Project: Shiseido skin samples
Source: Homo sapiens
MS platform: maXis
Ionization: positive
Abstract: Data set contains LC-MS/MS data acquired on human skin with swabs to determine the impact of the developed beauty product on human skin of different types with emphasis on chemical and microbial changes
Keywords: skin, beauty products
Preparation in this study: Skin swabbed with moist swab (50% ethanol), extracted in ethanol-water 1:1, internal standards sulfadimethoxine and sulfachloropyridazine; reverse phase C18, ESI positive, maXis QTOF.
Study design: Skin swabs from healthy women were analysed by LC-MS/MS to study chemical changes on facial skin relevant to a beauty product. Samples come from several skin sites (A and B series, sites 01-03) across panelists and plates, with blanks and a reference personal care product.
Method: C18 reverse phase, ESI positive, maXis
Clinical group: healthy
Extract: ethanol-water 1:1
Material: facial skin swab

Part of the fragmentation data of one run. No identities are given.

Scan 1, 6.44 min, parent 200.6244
- over 25%: 131.0023	149.0125	167.0240	189.1161	190.0458	198.1168
- 5 to 25%: 98.1058	98.9724	119.0862	123.1205	162.0663	167.2092	171.1003	180.1099	185.0394	198.2399	199.1132

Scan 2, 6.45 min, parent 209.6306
- over 25%: 97.1029	131.0033	149.0122	167.0246	168.1038	173.1358	180.1078	198.1163
- 5 to 25%: 98.9773	109.1039	137.1291	161.8018	174.1024	181.0483	190.0404	204.0960

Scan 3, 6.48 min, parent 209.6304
- over 25%: 93.0718	95.0879	109.1004	123.1205	149.0115	155.0224	167.0224	171.1039	173.1339	173.9277	179.1217	180.1066	182.9369	191.1791	196.1169	200.9404
- 5 to 25%: 127.1124	172.0413	185.1343	198.1135	199.0216

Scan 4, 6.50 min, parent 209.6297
- over 25%: 83.0933	131.0039	141.0748	149.0120	149.1331	150.0200	157.9415	167.0247	171.1024	183.9352	184.9522	191.1739	198.1175
- 5 to 25%: 100.9911	107.0842	112.9888	149.0804	150.1702	167.0557	168.0305	179.1853	185.0312	189.1031	189.9897

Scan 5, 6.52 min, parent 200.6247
- over 25%: 81.0725	95.0838	111.1190	131.0022	149.0120	167.0231	198.1196
- 5 to 25%: 98.9720	109.0987	123.1129	134.9924	150.0178	156.0489	159.9475	167.1004	173.1017	180.1100	181.1061	190.1053	191.1144

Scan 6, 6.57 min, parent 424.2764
- over 25%: 422.2567	424.2707
- 5 to 25%: 85.0321	87.0443	147.1136	157.0751	187.0978	212.9634	235.0836	239.1490	257.1707	263.0638	273.1013	283.1725	301.1346	308.9021	325.3211	366.1524	366.2185	375.8763	376.8643	386.8895	388.8771	405.2961	406.2643	418.1991	421.2541	421.7724	422.2093	422.3623	422.3922	422.7388	422.7646

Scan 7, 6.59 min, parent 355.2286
- over 25%: 355.2244
- 5 to 25%: 189.0464	233.0709	251.0788	277.0939	321.1214	333.2172
- up to 5%: 95.0203	97.1082	145.0199	161.0726	183.0778	207.0585	215.0547	217.1587	229.2045	240.1026	245.1580	248.1165	253.0775	259.0875	262.1834	263.1501	264.0784	288.9229	289.1888	291.8869	295.1074	311.1963	324.0612	331.2184	333.6658	336.8999	338.1995	353.2567	353.3512

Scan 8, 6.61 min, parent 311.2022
- over 25%: 189.0438	207.0592	225.0618	227.1069	233.0712	245.1570	251.0821	277.0994	289.1832
- 5 to 25%: 160.0592	182.0411	183.0805	187.0299	190.0502	194.9049	205.0895	226.1100	227.0840	243.1575	251.1329	252.0957	254.1466	255.8705	257.8747	259.1000	259.1542	267.1682	278.1006	289.6850	290.1826	302.9162	306.1216

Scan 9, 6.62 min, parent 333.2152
- over 25%: 333.2117
- 5 to 25%: 189.0461	233.0659	262.1609	289.1851	311.2016	315.1613
- up to 5%: 109.1027	149.0576	166.9299	205.0882	211.0092	213.2121	219.2122	231.0545	235.0344	245.1580	259.0932	259.1652	263.0821	278.0933	300.1306	300.2777	305.1992	305.6721	309.1502	312.2104	321.1245	323.1210	323.2975	331.2341	331.3048

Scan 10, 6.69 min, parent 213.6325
- over 25%: 111.0816	131.0007	149.0127	167.0226	193.1180	202.1241	211.1271
- 5 to 25%: 81.0674	98.0682	101.0965	109.1041	118.9993	121.1030	134.9943	137.1290	171.1187	184.1132	194.1278	195.1897	198.9435	204.1234	208.0568
- up to 5%: 177.0952	193.8249

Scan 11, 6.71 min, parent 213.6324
- over 25%: 167.0243	193.1206	202.1179
- 5 to 25%: 95.1017	131.0044	135.1146	141.0594	149.0151	149.1302	150.9886	166.9622	166.9811	184.1126	193.9462	211.1263
- up to 5%: 121.0959

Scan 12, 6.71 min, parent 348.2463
- over 25%: 223.0482	293.1805	311.1870	329.1995	348.2438
- 5 to 25%: 82.0735	93.0729	96.0846	107.0821	112.0277	121.0352	131.0053	143.1469	151.0963	160.0607	194.0368	204.0793	218.9381	224.0831	230.1337	232.8650	245.1115	256.2360	266.8605	287.1187	287.1502	297.1385	300.8587	312.1921	312.2684	314.1847	326.8719	330.2020	331.1430	331.2663
- up to 5%: 294.1655

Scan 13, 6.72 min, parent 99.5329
- over 25%: 79.0184	88.0233	97.0289
- 5 to 25%: 90.0183

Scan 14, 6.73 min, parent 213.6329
- over 25%: 131.0015	149.0126	167.0312	183.1192	193.1154	202.1216	203.1381
- 5 to 25%: 96.0960	97.0958	107.0812	121.0934	135.1121	165.9219	188.9771	205.0393	211.1268
- up to 5%: 202.8877

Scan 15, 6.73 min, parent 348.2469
- over 25%: 293.1858	311.1871	329.2004	330.2038	348.2450
- 5 to 25%: 95.0844	97.1003	149.0119	166.0734	189.1019	202.1018	205.0372	215.1829	219.2132	223.0494	238.1602	238.2316	253.9440	258.8902	263.1172	273.1308	280.8894	281.0604	283.2790	290.1534	305.1075	308.2143	312.1985	313.2308	315.1539	319.0919	329.2725	336.2457	341.2111	346.1870	346.2759

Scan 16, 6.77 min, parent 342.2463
- over 25%: 340.3940	342.2428
- 5 to 25%: 130.9988	149.0146	200.2371	223.0495	282.2782	317.2011	329.1999	340.2507
- up to 5%: 106.0876	121.0999	293.1727	299.1880

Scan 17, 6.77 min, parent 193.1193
- over 25%: 93.0696	112.0299	137.0142	149.0116	167.0251	168.0308	172.1132	193.1157
- 5 to 25%: 95.0840	121.1060	131.0021	134.9966	157.1256	158.9675	174.9654	177.1562

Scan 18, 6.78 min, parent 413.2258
- over 25%: 293.1801	311.1902	329.2006	367.2170	413.2200
- 5 to 25%: 294.1838	312.1933	330.2024	331.1914	368.2179	385.2234	411.3245
- up to 5%: 135.0513	334.0077

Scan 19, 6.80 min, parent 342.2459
- over 25%: 340.3941
- 5 to 25%: 127.0770	207.0489	208.0582	245.0557	279.1068	280.1626	292.9048	308.9171	311.1896	315.1775	326.2107	340.2553	342.2430
- up to 5%: 193.0898	200.2367	219.2043	227.1034

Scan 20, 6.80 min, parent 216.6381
- over 25%: 81.0650	99.1195	111.1122	131.0020	137.1389	149.0163	153.0755	156.9209	163.1444	175.0643	183.1103	185.0266	192.9862	196.1151	206.1275	207.0529	215.0894
- 5 to 25%: 203.9995

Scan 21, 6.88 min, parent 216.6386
- over 25%: 109.0984	112.9903	131.0005	133.0166	149.0134	167.0270	177.9850	192.9859	206.1239	207.0467	207.2137	215.0918
- 5 to 25%: 91.0524	98.9890

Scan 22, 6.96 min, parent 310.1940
- over 25%: 191.0726	251.0855	255.2327	277.0946	303.1844
- 5 to 25%: 111.1209	147.0516	152.0606	160.0565	161.0683	174.0701	183.1136	189.0480	205.0896	207.0542	211.2087	228.0745	233.0713	247.2306	248.1631	248.2347	249.0609	251.2377	256.2340	264.1487	267.1635	275.2026	275.7014	277.8681	278.0962	279.1600	283.2581	285.1766	288.9301

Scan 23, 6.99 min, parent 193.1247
- over 25%: 81.0679	89.0635	95.0833	97.9763	97.9931	101.9849	111.1167	116.0043	118.0147	156.9626	174.9724	176.9775
- 5 to 25%: 152.0887

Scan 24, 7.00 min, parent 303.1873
- over 25%: 267.1629	285.1805	286.1686
- 5 to 25%: 188.0994	206.1086	206.7953	219.0493	236.7390	257.1375	268.7106	284.2700	300.1278

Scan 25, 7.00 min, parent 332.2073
- over 25%: 160.0596	213.0880	283.2634	303.1805	332.2077
- 5 to 25%: 95.0217	96.0870	97.1037	137.1315	138.0480	140.1494	145.0167	151.1478	175.0383	178.1096	204.0824	206.1343	219.0584	221.2339	223.0450	237.0569	249.0621	263.0789	269.1066	279.2258	284.2542	285.1679	285.2729	293.1000	301.0940	304.1906	308.0711	313.2883	319.1233	321.1949	322.2112

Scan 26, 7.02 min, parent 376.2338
- over 25%: 376.2294
- 5 to 25%: 182.0724	204.0793	205.0341	248.1057	283.2618	283.2973
- up to 5%: 154.0624	160.0568	167.0682	175.0266	189.0415	191.0723	193.0346	203.0618	205.0838	206.9985	210.0487	237.0589	243.2049	249.1054	255.2305	257.1226	264.0738	307.0994	308.1839	325.1931	330.8765	333.0424	337.1303	337.2073	339.2046	339.2528	346.2145	356.2620	370.4118

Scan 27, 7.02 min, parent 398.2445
- over 25%: 149.0234	240.1005
- 5 to 25%: 83.0855	133.0894	145.0526	150.0251	157.0161	166.1232	167.0378	177.0669	204.0853	208.0724	219.0534	226.0953	233.1354	237.0412	239.0528	239.0927	240.0711	241.0622	241.1060	266.0853	268.0971	270.1176	279.1294	283.2598	284.2616	296.1220	307.1270	311.3007	314.1206	328.2353	338.1692	369.1999	381.1273	396.3562

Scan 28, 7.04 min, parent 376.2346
- over 25%: 160.0551	283.2620	376.2354
- 5 to 25%: 90.9755	145.0153	167.0696	173.0647	182.0684	202.1069	204.0853	219.0536	239.2475	248.1152	249.1743	268.3218	278.8496	279.2948	284.2652	286.8231	288.1829	294.1160	301.1834	301.7031	319.1480	337.1629	340.2115	352.7858	354.2657	357.2027	374.2239	374.3790
- up to 5%: 109.0990	199.0460	219.2570

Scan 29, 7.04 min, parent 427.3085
- over 25%: 325.2074	343.2112	381.2354	427.3060
- 5 to 25%: 149.0204	149.1068	204.0602	222.9151	288.9073	309.2262	310.9027	324.3376	360.3792	366.3180	382.2337	396.1606	399.2382	411.3173	417.1916	425.2909

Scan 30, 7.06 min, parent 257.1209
- over 25%: 85.1010	130.9980	173.0129	178.0443	195.0956	202.0538	205.0409	207.0798	209.0341	218.0117	220.0638	230.0705	238.0752	239.0520	239.0827	240.0874	241.1026	243.0196	254.0676
- 5 to 25%: 133.0766	176.0435	191.9939	208.0675	215.1304	220.0295	255.1154

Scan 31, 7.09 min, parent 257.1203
- over 25%: 85.1041	105.0701	145.1385	152.0079	164.1476	164.9928	181.0762	189.9963	195.0567	201.0885	205.0390	220.0654	223.0486	225.0315	235.1469	236.0591	236.7694	237.1069	240.0197	240.0435	240.9354	245.1566	246.1093	248.1089	254.1589	255.0774	255.1076
- 5 to 25%: 173.0013	196.1702

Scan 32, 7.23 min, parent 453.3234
- over 25%: 453.3184
- 5 to 25%: 239.1496
- up to 5%: 99.0470	113.0581	135.1156	175.0894	195.1224	227.0937	247.2467	255.1174	265.1762	273.1466	273.1787	273.3089	306.1470	307.1053	311.3019	318.1747	339.1009	369.1979	407.2787	410.8413	415.3533	416.3436	427.2455	433.2619

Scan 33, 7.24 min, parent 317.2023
- over 25%: 198.0829	317.1987
- 5 to 25%: 189.0774	219.0538	251.0817	263.0805	283.2657	307.1094
- up to 5%: 154.0557	163.0301	167.0633	171.0312	175.0293	176.0700	177.0675	180.9160	181.0357	189.0395	191.0556	199.1003	207.0610	215.0588	223.0485	234.0770	237.0626	238.0685	252.0810	264.0813	265.0812	281.0955	281.1791	284.2628	299.1891	307.9051	308.1053	309.1114

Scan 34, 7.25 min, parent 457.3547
- over 25%: 457.3494
- 5 to 25%: 455.3351

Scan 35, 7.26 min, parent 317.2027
- over 25%: 198.0822	283.2619	317.1989
- 5 to 25%: 167.0647	176.0717	189.0448	207.0529	219.0536	263.0802	284.2674	307.1051
- up to 5%: 85.1016	97.0958	99.1150	154.0548	155.0585	157.0203	163.0009	167.0217	181.0376	189.0780	193.0332	197.0720	197.2268	205.0894	233.0696	236.1051	237.0663	251.0856	264.0889	267.1451	269.2509	278.0977	281.0916	308.1034	308.8954

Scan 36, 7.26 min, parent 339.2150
- over 25%: 339.2106
- 5 to 25%: 211.0920	220.0980	283.2626	307.1097
- up to 5%: 95.0767	97.1011	135.1152	141.1241	150.1001	154.0605	167.0671	175.0320	176.0614	189.0831	190.0946	199.1411	205.0394	206.0446	207.0916	212.0948	215.0557	218.0973	219.0422	227.1018	237.0653	245.0731	251.0800	251.1685	260.9944	263.0838	284.2635	301.1606	316.0263	317.1973	337.1931

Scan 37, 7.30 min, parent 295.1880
- over 25%: 176.0705	295.1848
- 5 to 25%: 177.0715	219.0538	263.0785	283.2655
- up to 5%: 141.0484	154.0571	167.0673	168.0706	193.0368	220.0586	225.0767	237.0652	251.0807	264.0836	273.1789	284.2660

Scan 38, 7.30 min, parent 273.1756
- over 25%: 154.0571	232.0128	273.1727
- 5 to 25%: 208.9960	227.0086	237.0652	250.0202	251.1598	263.0827
- up to 5%: 85.1025	119.0386	183.0111	193.0374	207.0527	208.0555	219.0605	233.0198	271.2830

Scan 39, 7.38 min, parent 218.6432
- over 25%: 93.0735	109.1035	131.0022	167.0238	217.1034
- 5 to 25%: 121.1039	132.0015	141.1660	149.0099

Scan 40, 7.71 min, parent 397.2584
- over 25%: 397.2536
- 5 to 25%: 152.0595	211.0905	219.0569	233.0655	255.1162	307.1040	311.2933	312.2943	353.2263	395.3076
- up to 5%: 132.1018	149.0239	175.0297	185.0079	191.0766	212.0946	233.0983	237.0744	243.0769	249.0679	256.1261	264.1269	266.0796	289.1307	311.1982	311.3539	321.2073	327.2179	333.1387	337.2767	351.1406	375.2339	379.1611	382.0847	394.3221
